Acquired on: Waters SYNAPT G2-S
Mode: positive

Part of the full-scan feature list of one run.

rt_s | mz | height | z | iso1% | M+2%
731 | 611.172 | 5.1e2 | - | - | -
732 | 132.015 | 4.5e2 | - | - | -
734 | 361.087 | 6.7e2 | - | - | -
734 | 337.091 | 6.1e2 | - | - | -
734 | 610.171 | 6.6e2 | - | - | -
734 | 163.039 | 3.8e2 | - | - | -
735 | 176.071 | 4.3e2 | - | - | -
735 | 458.462 | 6.6e2 | - | - | -
735 | 385.800 | 4.1e2 | - | - | -
736 | 236.056 | 9.0e2 | - | - | -
736 | 233.078 | 4.3e2 | - | - | -
736 | 178.058 | 4.7e2 | - | - | -
736 | 832.222 | 7.4e2 | - | - | -
738 | 161.048 | 5.6e2 | - | - | -
738 | 263.102 | 8.3e2 | - | - | -
738 | 833.222 | 4.8e2 | - | - | -
739 | 278.714 | 4.2e2 | - | - | -
739 | 536.154 | 4.3e2 | - | - | -
739 | 514.522 | 4.7e2 | - | - | -
739 | 610.178 | 3.9e2 | - | - | -
739 | 760.209 | 5.4e2 | - | - | -
739 | 611.172 | 4.2e2 | - | - | -
739 | 337.084 | 4.7e2 | - | - | -
740 | 137.005 | 3.7e2 | - | - | -
740 | 685.189 | 8.3e2 | - | - | -
741 | 384.253 | 4.7e2 | - | - | -
742 | 410.270 | 3.8e2 | - | - | -
742 | 612.167 | 3.9e2 | 1 | 41 | -
742 | 279.130 | 5.5e2 | - | - | -
743 | 300.233 | 3.9e2 | - | - | -
743 | 536.152 | 3.7e2 | - | - | -
743 | 236.055 | 6.2e2 | - | - | -
744 | 470.336 | 3.9e2 | - | - | -
744 | 321.239 | 3.7e2 | - | - | -
745 | 136.009 | 5.8e2 | - | - | -
745 | 178.056 | 5.5e2 | - | - | -
745 | 364.280 | 3.9e2 | - | - | -
745 | 336.996 | 7.4e2 | - | - | -
745 | 262.056 | 3.9e2 | - | - | -
745 | 610.165 | 5.2e2 | - | - | -
745 | 334.331 | 4.1e2 | - | - | -
747 | 300.233 | 4.6e2 | - | - | -
747 | 219.010 | 3.8e2 | - | - | -
748 | 324.191 | 4.5e2 | - | - | -
749 | 136.009 | 5.0e2 | - | - | -
749 | 686.188 | 6.3e2 | 1 | 56 | -
749 | 269.110 | 6.0e2 | - | - | -
749 | 337.089 | 5.6e2 | - | - | -
749 | 161.048 | 4.8e2 | - | - | -
749 | 238.020 | 3.9e2 | - | - | -
750 | 62.989 | 3.9e2 | - | - | -
750 | 236.058 | 8.3e2 | - | - | -
750 | 104.998 | 8.1e2 | - | - | -
750 | 761.210 | 3.7e2 | - | - | -
750 | 163.040 | 3.7e2 | - | - | -
751 | 324.188 | 5.6e2 | - | - | -
751 | 81.069 | 4.5e2 | - | - | -
751 | 343.274 | 3.7e2 | - | - | -
752 | 321.755 | 4.4e2 | - | - | -
753 | 833.219 | 4.9e2 | - | - | -
753 | 240.263 | 4.0e2 | - | - | -
753 | 610.170 | 6.0e2 | - | - | -
753 | 760.211 | 4.3e2 | - | - | -
753 | 367.230 | 4.1e2 | - | - | -
754 | 281.146 | 4.7e2 | - | - | -
754 | 107.014 | 3.7e2 | - | - | -
755 | 321.239 | 4.1e2 | - | - | -
755 | 263.100 | 8.9e2 | - | - | -
755 | 147.044 | 4.7e2 | - | - | -
755 | 470.337 | 3.9e2 | - | - | -
756 | 337.091 | 5.2e2 | - | - | -
756 | 343.272 | 4.6e2 | - | - | -
756 | 612.170 | 3.7e2 | - | - | -
756 | 514.523 | 3.7e2 | - | - | -
756 | 760.200 | 6.7e2 | - | - | -
756 | 759.206 | 7.2e2 | - | - | -
756 | 161.048 | 4.6e2 | - | - | -
758 | 832.230 | 3.8e2 | - | - | -
758 | 334.330 | 4.2e2 | - | - | -
759 | 759.208 | 5.5e2 | - | - | -
760 | 103.019 | 7.5e2 | - | - | -
760 | 136.010 | 6.2e2 | - | - | -
761 | 255.134 | 3.8e2 | - | - | -
762 | 178.056 | 4.8e2 | - | - | -
762 | 321.755 | 4.3e2 | - | - | -
762 | 514.523 | 4.5e2 | - | - | -
763 | 760.198 | 4.8e2 | - | - | -
763 | 427.296 | 4.7e2 | - | - | -
763 | 759.207 | 6.1e2 | - | - | -
763 | 342.763 | 4.1e2 | - | - | -
764 | 236.055 | 5.0e2 | - | - | -
764 | 347.173 | 4.3e2 | - | - | -
764 | 337.088 | 5.4e2 | - | - | -
764 | 470.340 | 4.0e2 | - | - | -
765 | 758.195 | 5.2e2 | - | - | -
765 | 760.204 | 4.4e2 | - | - | -
766 | 361.086 | 8.0e2 | - | - | -
766 | 427.296 | 5.8e2 | - | - | -
766 | 300.235 | 4.4e2 | - | - | -
766 | 281.146 | 4.3e2 | - | - | -
766 | 833.219 | 4.6e2 | - | - | -
766 | 686.188 | 3.8e2 | 1 | 54 | -
767 | 384.254 | 4.0e2 | - | - | -
768 | 341.216 | 5.3e2 | - | - | -
768 | 417.056 | 4.5e2 | - | - | -
769 | 759.209 | 6.3e2 | - | - | -
769 | 295.126 | 4.3e2 | - | - | -
769 | 759.203 | 5.9e2 | - | - | -
769 | 337.092 | 4.9e2 | - | - | -
770 | 760.201 | 5.8e2 | 1 | 60 | -
770 | 269.110 | 5.8e2 | - | - | -
770 | 324.187 | 5.0e2 | - | - | -
771 | 119.013 | 7.6e2 | - | - | -
771 | 279.130 | 4.5e2 | - | - | -
771 | 684.182 | 6.8e2 | - | - | -
771 | 255.029 | 4.1e2 | - | - | -
771 | 384.253 | 3.6e2 | - | - | -
772 | 341.213 | 5.9e2 | - | - | -
772 | 136.010 | 3.7e2 | - | - | -
774 | 163.038 | 3.7e2 | - | - | -
774 | 349.105 | 6.8e2 | - | - | -
774 | 137.005 | 4.7e2 | - | - | -
774 | 321.754 | 4.7e2 | - | - | -
775 | 342.758 | 4.1e2 | - | - | -
776 | 611.173 | 3.8e2 | - | - | -
777 | 759.211 | 5.7e2 | - | - | -
778 | 832.220 | 5.2e2 | - | - | -
778 | 295.125 | 3.8e2 | - | - | -
779 | 136.011 | 5.6e2 | - | - | -
779 | 384.256 | 4.4e2 | - | - | -
779 | 686.186 | 5.8e2 | - | - | -
779 | 238.020 | 4.0e2 | - | - | -
779 | 758.206 | 8.9e2 | - | - | -
779 | 255.132 | 5.3e2 | - | - | -
780 | 300.234 | 4.8e2 | - | - | -
780 | 343.277 | 4.9e2 | - | - | -
780 | 137.005 | 3.7e2 | - | - | -
781 | 833.219 | 3.9e2 | - | - | -
781 | 297.140 | 6.9e2 | - | - | -
781 | 176.071 | 4.7e2 | - | - | -
781 | 361.359 | 4.6e2 | - | - | -
781 | 470.335 | 4.3e2 | - | - | -
783 | 610.168 | 6.4e2 | - | - | -
784 | 499.043 | 4.6e2 | - | - | -
784 | 238.023 | 4.2e2 | - | - | -
785 | 321.754 | 4.1e2 | 2 | 42 | -
785 | 161.049 | 3.9e2 | - | - | -
785 | 337.092 | 4.2e2 | - | - | -
786 | 342.759 | 6.1e2 | - | - | -
786 | 255.028 | 4.5e2 | - | - | -
787 | 685.192 | 4.4e2 | - | - | -
789 | 279.132 | 5.1e2 | - | - | -
789 | 832.220 | 4.1e2 | - | - | -
790 | 759.204 | 6.1e2 | - | - | -
790 | 178.057 | 4.6e2 | - | - | -
790 | 298.174 | 3.9e2 | - | - | -
791 | 367.228 | 4.2e2 | - | - | -
791 | 337.086 | 3.7e2 | - | - | -
791 | 132.015 | 4.6e2 | - | - | -
791 | 107.014 | 3.8e2 | - | - | -
791 | 119.014 | 7.6e2 | - | - | -
791 | 833.217 | 4.0e2 | - | - | -
792 | 219.008 | 3.7e2 | - | - | -
792 | 136.008 | 6.0e2 | - | - | -
792 | 361.356 | 4.1e2 | - | - | -
792 | 341.211 | 5.1e2 | - | - | -
792 | 280.116 | 3.9e2 | - | - | -
793 | 300.235 | 4.2e2 | 2 | 26 | -
794 | 833.223 | 3.7e2 | - | - | -
794 | 262.057 | 4.1e2 | - | - | -
795 | 136.011 | 4.7e2 | - | - | -
795 | 324.188 | 5.2e2 | - | - | -
795 | 119.014 | 7.2e2 | - | - | -
795 | 71.048 | 5.7e2 | - | - | -
795 | 499.046 | 4.0e2 | - | - | -
795 | 238.021 | 3.8e2 | - | - | -
795 | 470.338 | 3.8e2 | - | - | -
796 | 364.797 | 5.3e2 | - | - | -
796 | 295.125 | 3.9e2 | - | - | -
797 | 833.223 | 3.8e2 | - | - | -
797 | 269.112 | 3.9e2 | - | - | -
797 | 230.102 | 4.1e2 | - | - | -
797 | 337.088 | 5.8e2 | - | - | -
797 | 136.009 | 4.6e2 | - | - | -
799 | 758.209 | 5.4e2 | - | - | -
799 | 685.188 | 6.5e2 | - | - | -
801 | 686.185 | 7.2e2 | - | - | -
802 | 147.044 | 5.2e2 | - | - | -
802 | 321.754 | 4.3e2 | - | - | -
802 | 238.020 | 4.2e2 | - | - | -
803 | 119.014 | 6.3e2 | - | - | -
803 | 117.999 | 3.9e2 | - | - | -
803 | 81.068 | 4.7e2 | - | - | -
803 | 361.084 | 6.8e2 | - | - | -
803 | 336.999 | 5.5e2 | - | - | -
803 | 101.004 | 4.6e2 | - | - | -
803 | 417.057 | 4.5e2 | - | - | -
804 | 455.107 | 3.7e2 | - | - | -
804 | 384.253 | 5.9e2 | - | - | -
804 | 295.125 | 3.8e2 | - | - | -
805 | 136.009 | 6.7e2 | - | - | -
805 | 341.214 | 5.5e2 | - | - | -
805 | 367.230 | 4.0e2 | - | - | -
805 | 300.234 | 3.7e2 | - | - | -
805 | 178.055 | 4.5e2 | - | - | -
805 | 361.357 | 3.9e2 | - | - | -
806 | 334.331 | 3.7e2 | - | - | -
806 | 343.275 | 3.8e2 | - | - | -
806 | 446.044 | 4.8e2 | - | - | -
807 | 298.173 | 6.4e2 | - | - | -
807 | 758.203 | 7.3e2 | - | - | -
807 | 499.045 | 5.1e2 | - | - | -
807 | 236.058 | 6.1e2 | - | - | -
807 | 297.141 | 7.9e2 | - | - | -
807 | 92.999 | 6.4e2 | - | - | -
807 | 610.174 | 4.8e2 | - | - | -
807 | 107.015 | 3.9e2 | - | - | -
809 | 255.132 | 4.2e2 | - | - | -
809 | 251.034 | 4.9e2 | - | - | -
809 | 173.060 | 4.5e2 | - | - | -
810 | 321.755 | 3.9e2 | - | - | -
810 | 610.173 | 6.5e2 | - | - | -
810 | 161.049 | 4.0e2 | - | - | -
810 | 336.095 | 8.9e2 | - | - | -
810 | 298.173 | 4.9e2 | - | - | -
810 | 262.057 | 4.4e2 | - | - | -
811 | 119.014 | 7.0e2 | - | - | -
811 | 444.045 | 4.4e2 | - | - | -
812 | 446.040 | 3.8e2 | - | - | -
812 | 255.029 | 4.4e2 | - | - | -
812 | 249.067 | 3.7e2 | - | - | -
813 | 251.029 | 8.2e2 | - | - | -
813 | 686.186 | 5.8e2 | - | - | -
813 | 79.053 | 4.0e2 | - | - | -
813 | 336.997 | 6.7e2 | - | - | -
813 | 685.186 | 6.7e2 | - | - | -
815 | 337.089 | 5.6e2 | - | - | -
815 | 611.170 | 4.3e2 | - | - | -
815 | 364.279 | 4.3e2 | - | - | -
815 | 238.021 | 3.8e2 | - | - | -
816 | 297.142 | 6.2e2 | - | - | -
817 | 758.202 | 7.4e2 | 1 | 56 | -
817 | 834.222 | 3.8e2 | - | - | -
818 | 119.014 | 8.1e2 | - | - | -
819 | 173.060 | 4.2e2 | - | - | -
819 | 497.047 | 4.2e2 | - | - | -
819 | 758.209 | 6.6e2 | - | - | -
819 | 610.170 | 6.2e2 | - | - | -
820 | 759.204 | 5.9e2 | - | - | -
821 | 298.173 | 4.6e2 | - | - | -
821 | 364.795 | 3.9e2 | 2 | 66 | -
821 | 269.111 | 5.0e2 | - | - | -
821 | 337.094 | 4.2e2 | - | - | -
822 | 257.195 | 4.1e2 | - | - | -
822 | 236.057 | 5.9e2 | - | - | -
822 | 446.043 | 5.2e2 | - | - | -
822 | 336.995 | 5.0e2 | - | - | -
822 | 262.056 | 4.4e2 | - | - | -
823 | 417.058 | 4.0e2 | - | - | -
823 | 446.045 | 5.0e2 | - | - | -
823 | 324.185 | 5.5e2 | - | - | -
823 | 300.234 | 4.0e2 | - | - | -
823 | 611.172 | 4.1e2 | - | - | -
823 | 686.180 | 3.9e2 | - | - | -
823 | 238.020 | 3.8e2 | - | - | -
824 | 297.140 | 5.2e2 | - | - | -
825 | 136.010 | 5.1e2 | - | - | -
825 | 279.132 | 4.6e2 | - | - | -
826 | 295.126 | 3.8e2 | - | - | -
826 | 610.164 | 4.1e2 | - | - | -
828 | 610.169 | 6.8e2 | - | - | -
828 | 685.184 | 4.9e2 | - | - | -
829 | 448.041 | 4.3e2 | - | - | -
829 | 343.274 | 4.5e2 | - | - | -
829 | 324.185 | 3.9e2 | - | - | -
829 | 321.758 | 3.7e2 | - | - | -
830 | 686.187 | 5.6e2 | - | - | -
830 | 446.045 | 5.1e2 | - | - | -
830 | 178.055 | 4.4e2 | - | - | -
831 | 361.086 | 6.6e2 | - | - | -
831 | 104.999 | 7.9e2 | - | - | -
831 | 278.714 | 3.8e2 | - | - | -
831 | 685.190 | 6.3e2 | - | - | -
831 | 514.522 | 4.1e2 | - | - | -
831 | 407.321 | 3.8e2 | - | - | -
831 | 92.999 | 6.4e2 | - | - | -
831 | 760.197 | 4.8e2 | - | - | -
832 | 278.711 | 4.5e2 | - | - | -
833 | 337.088 | 6.0e2 | - | - | -
833 | 384.256 | 5.1e2 | - | - | -
833 | 759.203 | 5.6e2 | - | - | -
833 | 536.152 | 3.9e2 | - | - | -
833 | 685.182 | 5.3e2 | - | - | -
834 | 297.141 | 6.5e2 | - | - | -
834 | 684.192 | 7.1e2 | - | - | -
834 | 499.046 | 5.3e2 | - | - | -
834 | 458.465 | 3.7e2 | - | - | -
834 | 236.059 | 5.2e2 | - | - | -
834 | 458.461 | 4.0e2 | - | - | -
835 | 163.039 | 4.3e2 | - | - | -
836 | 132.015 | 4.8e2 | - | - | -
837 | 298.172 | 4.4e2 | - | - | -
837 | 79.053 | 4.0e2 | - | - | -
838 | 279.131 | 5.1e2 | - | - | -
838 | 758.214 | 4.6e2 | - | - | -
838 | 136.008 | 5.3e2 | - | - | -
838 | 760.203 | 4.8e2 | - | - | -
842 | 278.711 | 4.4e2 | - | - | -
842 | 501.043 | 4.1e2 | - | - | -
842 | 136.009 | 4.9e2 | - | - | -
842 | 300.234 | 4.1e2 | - | - | -
842 | 367.231 | 4.0e2 | - | - | -
842 | 536.153 | 3.7e2 | - | - | -
843 | 119.014 | 7.8e2 | - | - | -
843 | 343.277 | 4.7e2 | - | - | -
843 | 219.009 | 4.0e2 | - | - | -
843 | 354.162 | 5.9e2 | - | - | -
844 | 336.996 | 7.9e2 | - | - | -
844 | 236.057 | 6.9e2 | - | - | -
844 | 610.170 | 6.6e2 | - | - | -
844 | 297.143 | 7.6e2 | - | - | -
844 | 341.214 | 5.7e2 | - | - | -
844 | 92.999 | 7.2e2 | - | - | -
844 | 147.045 | 5.0e2 | - | - | -
845 | 236.059 | 3.8e2 | - | - | -
845 | 470.336 | 3.7e2 | - | - | -
845 | 107.015 | 3.7e2 | - | - | -
846 | 255.030 | 4.3e2 | - | - | -
846 | 334.331 | 4.2e2 | - | - | -
846 | 113.003 | 8.4e2 | - | - | -
846 | 501.044 | 4.0e2 | - | - | -
847 | 497.048 | 4.4e2 | - | - | -
847 | 610.163 | 5.1e2 | - | - | -
847 | 324.188 | 6.4e2 | - | - | -
847 | 384.255 | 4.6e2 | - | - | -
847 | 255.132 | 4.3e2 | - | - | -
849 | 104.999 | 6.6e2 | - | - | -
849 | 342.762 | 4.0e2 | - | - | -
850 | 364.797 | 3.9e2 | - | - | -
850 | 161.047 | 5.2e2 | - | - | -
850 | 758.205 | 6.7e2 | - | - | -
851 | 62.989 | 3.8e2 | - | - | -
851 | 238.021 | 4.0e2 | - | - | -
851 | 79.053 | 4.6e2 | - | - | -
851 | 610.169 | 6.1e2 | - | - | -
851 | 501.047 | 3.8e2 | - | - | -
852 | 458.463 | 5.2e2 | - | - | -
853 | 297.141 | 6.2e2 | - | - | -
853 | 499.048 | 5.7e2 | - | - | -
853 | 444.047 | 5.4e2 | - | - | -
853 | 194.973 | 4.1e2 | - | - | -
855 | 610.174 | 5.1e2 | - | - | -
855 | 281.146 | 4.4e2 | - | - | -
856 | 337.085 | 4.1e2 | - | - | -
857 | 759.205 | 5.9e2 | - | - | -
857 | 230.101 | 5.8e2 | - | - | -
857 | 163.038 | 4.5e2 | - | - | -
857 | 446.048 | 4.3e2 | - | - | -
857 | 343.275 | 3.9e2 | - | - | -
857 | 417.056 | 3.8e2 | - | - | -
857 | 334.330 | 3.9e2 | - | - | -
858 | 349.106 | 6.6e2 | - | - | -
860 | 361.357 | 4.7e2 | - | - | -
860 | 236.055 | 4.4e2 | - | - | -
860 | 136.006 | 4.0e2 | - | - | -
860 | 376.955 | 3.7e2 | - | - | -
860 | 364.795 | 3.8e2 | - | - | -
861 | 321.241 | 3.9e2 | - | - | -
861 | 446.044 | 8.1e2 | - | - | -
861 | 470.340 | 3.7e2 | - | - | -
861 | 514.524 | 4.7e2 | - | - | -
861 | 759.198 | 4.0e2 | - | - | -
861 | 610.168 | 6.6e2 | - | - | -
861 | 298.172 | 4.8e2 | - | - | -
861 | 262.058 | 3.9e2 | - | - | -
861 | 233.079 | 3.8e2 | - | - | -
861 | 103.019 | 8.0e2 | - | - | -
862 | 499.046 | 6.7e2 | - | - | -
862 | 685.191 | 6.5e2 | - | - | -
862 | 321.755 | 6.2e2 | - | - | -
863 | 336.997 | 7.4e2 | - | - | -
863 | 236.059 | 5.4e2 | - | - | -
863 | 342.760 | 4.1e2 | - | - | -
863 | 536.151 | 4.2e2 | - | - | -
863 | 173.060 | 3.8e2 | - | - | -
863 | 501.042 | 5.5e2 | - | - | -
863 | 470.336 | 4.4e2 | - | - | -
863 | 686.188 | 4.4e2 | - | - | -
864 | 251.030 | 8.3e2 | - | - | -
864 | 321.239 | 3.8e2 | - | - | -
864 | 278.713 | 4.2e2 | - | - | -
864 | 760.203 | 3.9e2 | - | - | -
864 | 337.090 | 4.9e2 | - | - | -
865 | 364.280 | 3.9e2 | - | - | -
865 | 349.106 | 5.3e2 | - | - | -
866 | 610.170 | 4.6e2 | - | - | -
866 | 219.009 | 4.5e2 | - | - | -
869 | 297.139 | 4.5e2 | - | - | -
870 | 136.010 | 5.4e2 | - | - | -
870 | 758.213 | 3.9e2 | - | - | -
